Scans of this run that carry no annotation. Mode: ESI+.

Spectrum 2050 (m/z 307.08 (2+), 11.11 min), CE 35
{(130.16 859) (242.67 270) (243.34 61) (269.63 352) (275.54 429) (288.94 83) (298.49 729) (299.21 61) (355.05 999) (356.12 72) (381.02 100) (409.03 104) (484.08 493) (485.06 86) (538.10 141)}

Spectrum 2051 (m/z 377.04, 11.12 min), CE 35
{(307.97 354) (308.98 999)}

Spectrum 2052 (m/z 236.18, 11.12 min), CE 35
{(86.29 999) (87.28 180)}

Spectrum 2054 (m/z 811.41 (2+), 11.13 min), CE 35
{(666.49 132) (680.17 477) (680.84 171) (722.73 198) (723.46 60) (736.74 999) (737.58 324) (788.51 236) (793.26 69) (793.99 76) (1065.38 67) (1066.47 108) (1164.67 102) (1165.51 173) (1166.49 71) (1222.63 76)}

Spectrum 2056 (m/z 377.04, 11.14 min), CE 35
{(307.98 301) (308.97 999)}

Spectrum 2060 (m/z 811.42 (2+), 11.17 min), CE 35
{(666.23 143) (666.90 66) (680.22 610) (680.99 194) (722.96 183) (727.95 125) (736.77 999) (737.47 293) (788.50 282) (793.61 85) (1065.35 56) (1066.51 76) (1164.79 90) (1165.61 126) (1166.62 69) (1221.64 55) (1222.61 90)}

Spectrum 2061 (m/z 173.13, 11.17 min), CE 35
{(59.38 212) (95.34 61) (97.28 84) (101.19 75) (114.30 75) (115.18 135) (117.02 183) (127.11 527) (128.29 113) (129.27 145) (130.26 111) (131.53 330) (132.27 969) (137.08 83) (143.15 347) (145.22 598) (150.56 183) (151.25 150) (152.54 246) (155.11 999) (156.12 408) (158.38 88) (164.18 331) (172.99 79)}

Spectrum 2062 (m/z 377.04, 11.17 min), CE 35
{(307.98 326) (308.96 999)}

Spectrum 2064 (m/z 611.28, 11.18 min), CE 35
{(195.16 162) (196.17 62) (197.18 63) (236.28 72) (237.22 48) (338.27 48) (365.26 47) (366.20 57) (367.23 109) (368.26 57) (369.19 78) (370.21 78) (397.17 402) (398.25 580) (399.24 788) (435.27 40) (436.27 67) (437.18 98) (438.20 101) (448.15 186) (449.15 745) (450.22 999) (561.81 50) (579.35 397) (593.26 53) (594.32 41)}

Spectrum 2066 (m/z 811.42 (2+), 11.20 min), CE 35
{(666.40 129) (680.25 377) (680.96 159) (722.74 136) (723.38 68) (728.03 68) (736.89 999) (788.26 107) (788.90 85) (793.54 91) (1065.40 50) (1066.49 70) (1164.71 100) (1165.60 142) (1166.53 52) (1222.63 93)}

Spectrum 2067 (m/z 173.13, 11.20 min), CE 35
{(57.50 63) (59.28 130) (101.07 73) (109.14 75) (115.28 66) (116.27 69) (117.17 139) (127.28 565) (128.30 270) (129.35 126) (130.38 242) (131.31 259) (132.22 987) (143.27 154) (144.34 70) (145.14 563) (150.14 287) (155.25 999) (156.12 440) (156.86 48) (158.90 56) (161.55 60) (164.31 276) (167.21 46)}

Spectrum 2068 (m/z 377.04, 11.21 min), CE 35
{(308.01 306) (308.95 999)}

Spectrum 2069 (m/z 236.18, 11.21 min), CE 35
{(86.26 999) (87.25 135)}

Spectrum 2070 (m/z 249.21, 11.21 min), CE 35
{(101.16 69) (114.51 123) (115.16 242) (117.22 153) (132.26 134) (172.49 239) (173.19 999) (174.97 139) (189.15 48) (203.16 137) (231.11 193) (239.80 48)}

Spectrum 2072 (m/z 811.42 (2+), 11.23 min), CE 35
{(666.25 121) (680.27 417) (680.99 122) (722.98 134) (728.00 49) (736.88 999) (737.89 51) (788.57 224) (793.54 62) (1066.47 54) (1164.68 63) (1165.57 128) (1222.65 76)}

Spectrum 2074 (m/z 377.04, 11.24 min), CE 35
{(308.00 317) (309.00 999)}

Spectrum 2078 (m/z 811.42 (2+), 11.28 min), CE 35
{(666.17 149) (680.23 491) (680.93 145) (722.69 112) (723.61 53) (728.06 67) (736.77 999) (737.45 299) (788.29 170) (788.95 47) (793.64 92) (995.47 40) (1065.48 48) (1066.52 66) (1164.50 93) (1165.53 198) (1166.54 66) (1222.54 68)}

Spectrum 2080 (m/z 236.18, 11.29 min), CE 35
{(86.26 999) (87.27 157)}

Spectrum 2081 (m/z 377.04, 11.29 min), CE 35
{(308.00 316) (308.95 999)}

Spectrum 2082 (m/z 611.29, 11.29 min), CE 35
{(195.11 126) (196.28 94) (236.05 49) (237.24 51) (365.28 80) (366.26 128) (367.24 115) (368.19 60) (369.20 49) (370.24 71) (397.24 362) (398.28 754) (399.24 999) (436.14 52) (437.19 133) (438.16 112) (448.14 205) (449.26 779) (450.30 995) (578.13 51) (579.25 456) (593.26 74) (594.28 47)}

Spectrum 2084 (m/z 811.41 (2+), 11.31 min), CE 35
{(666.50 136) (680.20 543) (680.96 133) (722.95 185) (736.38 188) (737.03 999) (788.54 212) (793.67 101) (995.40 46) (1065.42 51) (1066.48 93) (1164.46 101) (1165.55 165) (1166.52 50) (1222.50 81) (1223.56 42)}

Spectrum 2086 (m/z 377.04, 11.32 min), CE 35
{(308.11 461) (309.03 999)}

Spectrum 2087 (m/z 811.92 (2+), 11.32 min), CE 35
{(666.51 160) (680.19 240) (680.90 444) (722.72 64) (723.43 86) (728.61 83) (736.68 299) (737.43 999) (788.84 192) (789.49 51) (794.13 145) (1066.57 65) (1067.54 47) (1164.51 44) (1165.56 110) (1166.50 134) (1222.74 44) (1223.61 72)}

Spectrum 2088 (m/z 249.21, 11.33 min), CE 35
{(101.37 44) (115.04 346) (117.22 141) (132.25 103) (173.14 999) (174.82 85) (189.11 54) (193.29 43) (203.14 119) (221.14 64) (231.14 330) (234.03 56)}

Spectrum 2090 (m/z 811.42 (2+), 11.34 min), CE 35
{(666.51 171) (680.15 562) (681.06 139) (722.91 156) (728.17 81) (736.75 999) (737.46 348) (788.50 220) (793.75 104) (1065.48 42) (1066.42 71) (1164.54 114) (1165.55 186) (1166.53 62) (1222.53 75)}

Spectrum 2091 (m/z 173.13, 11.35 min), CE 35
{(57.20 53) (59.40 129) (95.29 59) (97.14 42) (114.14 47) (115.11 72) (117.25 202) (119.40 42) (127.17 314) (129.04 75) (130.48 100) (131.56 400) (132.30 690) (136.95 76) (143.36 104) (145.21 640) (149.89 273) (151.36 79) (152.33 114) (155.10 999) (156.26 407) (158.40 83) (164.22 626) (165.14 67)}

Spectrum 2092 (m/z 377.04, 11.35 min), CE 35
{(308.05 470) (308.95 999)}

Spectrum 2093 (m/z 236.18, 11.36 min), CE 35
{(86.26 999) (87.28 128)}

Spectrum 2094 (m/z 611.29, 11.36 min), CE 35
{(195.29 135) (196.20 64) (197.15 50) (237.30 56) (238.27 42) (365.21 58) (366.21 61) (367.23 146) (368.21 52) (369.21 83) (370.31 100) (397.26 336) (398.29 600) (399.31 716) (437.25 87) (438.20 112) (448.16 156) (449.17 647) (450.17 999) (578.28 43) (579.34 435) (593.33 75)}

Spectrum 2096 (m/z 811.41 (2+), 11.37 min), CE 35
{(666.20 119) (680.19 562) (680.92 176) (722.91 174) (728.39 46) (736.75 999) (737.47 294) (788.25 168) (788.88 94) (793.62 89) (1065.39 48) (1066.36 80) (1164.54 78) (1165.53 149) (1166.49 63) (1222.50 72)}

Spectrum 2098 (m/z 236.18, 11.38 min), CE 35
{(86.28 999) (87.27 119)}

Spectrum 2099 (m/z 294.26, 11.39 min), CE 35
{(249.01 999)}

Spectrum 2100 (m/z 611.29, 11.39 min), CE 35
{(195.28 126) (196.15 88) (236.20 42) (237.21 52) (365.34 50) (366.20 76) (367.26 125) (368.21 49) (369.28 55) (370.25 79) (397.23 376) (398.21 593) (399.20 641) (436.17 52) (437.19 92) (438.19 85) (448.28 285) (449.31 656) (450.17 999) (578.55 75) (579.31 399) (593.32 85) (594.12 46)}

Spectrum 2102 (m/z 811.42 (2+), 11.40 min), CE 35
{(666.17 136) (680.18 492) (680.93 178) (722.93 202) (736.68 999) (737.52 349) (788.45 243) (793.30 49) (793.96 82) (1065.48 59) (1066.48 86) (1164.55 123) (1165.51 197) (1166.55 61) (1221.56 46) (1222.56 75)}

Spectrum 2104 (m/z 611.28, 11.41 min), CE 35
{(195.10 163) (196.19 121) (197.17 49) (236.20 60) (237.21 62) (365.16 64) (366.24 150) (367.17 120) (368.04 98) (369.14 93) (370.18 61) (397.18 359) (398.21 890) (399.17 932) (436.37 54) (437.17 122) (438.20 115) (448.28 240) (449.26 875) (450.18 999) (566.11 98) (578.17 50) (579.28 428) (593.19 76) (594.34 47)}

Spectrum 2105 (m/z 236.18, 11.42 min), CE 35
{(86.30 999) (87.29 114)}

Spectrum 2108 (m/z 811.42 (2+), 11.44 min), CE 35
{(666.25 119) (680.15 497) (680.79 116) (722.76 152) (723.43 73) (727.95 44) (736.73 999) (737.45 284) (788.36 141) (789.08 44) (793.83 93) (801.83 44) (995.51 44) (1065.47 49) (1066.56 62) (1164.49 66) (1165.51 172) (1166.65 44) (1222.47 82)}

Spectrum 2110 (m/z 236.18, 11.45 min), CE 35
{(86.26 999) (87.28 111)}

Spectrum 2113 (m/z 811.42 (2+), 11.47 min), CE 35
{(666.15 147) (680.34 731) (722.70 132) (728.02 85) (736.74 999) (737.38 241) (788.26 141) (788.93 91) (793.61 125) (1065.49 43) (1066.45 71) (1164.54 111) (1165.51 180) (1166.61 58) (1222.56 82)}

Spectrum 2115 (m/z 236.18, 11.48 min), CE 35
{(86.27 999) (87.28 115)}

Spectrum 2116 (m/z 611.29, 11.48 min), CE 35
{(195.15 110) (196.30 72) (237.25 79) (365.23 71) (366.24 122) (367.20 85) (368.09 65) (369.29 69) (370.21 112) (397.23 431) (398.18 650) (399.15 851) (436.24 70) (437.28 101) (438.30 115) (448.26 218) (449.20 760) (450.24 999) (578.15 76) (579.30 469) (593.29 49)}

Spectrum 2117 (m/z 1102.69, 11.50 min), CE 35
{(339.15 48) (340.21 78) (391.32 49) (392.30 53) (485.17 295) (486.14 218) (487.23 57) (536.47 51) (607.41 93) (608.27 112) (619.14 56) (632.41 45) (647.33 280) (648.39 347) (665.26 935) (666.35 999) (745.22 57) (746.24 74) (835.17 65) (874.37 69) (876.45 50) (892.37 126) (893.23 79) (971.46 49) (989.40 95) (1044.40 333) (1074.09 84) (1084.53 691)}

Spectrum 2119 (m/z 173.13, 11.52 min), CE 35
{(57.41 102) (59.44 171) (89.31 59) (95.13 70) (100.39 73) (114.24 62) (115.11 169) (117.27 489) (127.28 265) (129.85 68) (130.58 321) (131.31 402) (132.08 852) (141.10 76) (141.85 86) (143.33 76) (145.26 799) (150.25 194) (152.72 106) (155.12 999) (156.21 472) (158.47 94) (164.02 595) (164.71 159)}

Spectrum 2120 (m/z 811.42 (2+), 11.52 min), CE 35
{(666.18 140) (666.89 51) (680.23 539) (680.97 167) (722.94 218) (727.68 46) (736.76 999) (737.45 320) (788.52 257) (793.20 75) (794.01 80) (995.49 42) (1065.44 68) (1066.54 84) (1164.63 101) (1165.56 131) (1166.52 72) (1222.56 109)}

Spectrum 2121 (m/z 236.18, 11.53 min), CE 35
{(86.28 999) (87.30 136)}

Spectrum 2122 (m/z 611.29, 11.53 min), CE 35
{(195.14 117) (196.19 85) (197.23 44) (236.26 52) (237.14 77) (365.28 43) (366.45 83) (367.26 122) (368.24 41) (369.21 110) (370.26 71) (397.26 394) (398.20 602) (399.19 892) (436.22 62) (437.13 133) (438.20 164) (448.31 224) (449.23 799) (450.18 999) (578.41 71) (579.26 500) (593.26 42) (594.24 48)}

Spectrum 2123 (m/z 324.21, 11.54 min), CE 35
{(268.11 999)}

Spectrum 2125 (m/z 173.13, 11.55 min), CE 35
{(59.40 142) (86.46 125) (99.26 160) (113.17 122) (114.29 149) (115.24 112) (116.64 91) (117.37 211) (127.10 388) (128.41 90) (130.35 274) (131.26 216) (132.19 801) (141.10 52) (143.30 62) (145.15 762) (150.23 72) (152.62 112) (155.13 999) (156.21 734) (161.19 79) (163.85 638)}

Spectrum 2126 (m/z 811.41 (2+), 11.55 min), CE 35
{(666.21 93) (666.95 50) (680.34 525) (722.76 99) (723.57 56) (728.02 62) (736.92 999) (788.31 163) (789.06 48) (793.71 77) (1066.52 71) (1164.74 73) (1165.55 133) (1222.59 52)}

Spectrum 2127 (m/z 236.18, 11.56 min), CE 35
{(86.28 999) (87.29 160)}

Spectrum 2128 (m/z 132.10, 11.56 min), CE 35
{(86.28 999)}

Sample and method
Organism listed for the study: Spinacia oleracea
Instrument: LTQ-FT (Thermo Fisher Scientific)
Sample: organism: Spinacia oleracea; tissue: leaf; cultivar: Wasesaradaakari
Dataset: Comparison of leaf metabolites among spinach varieties
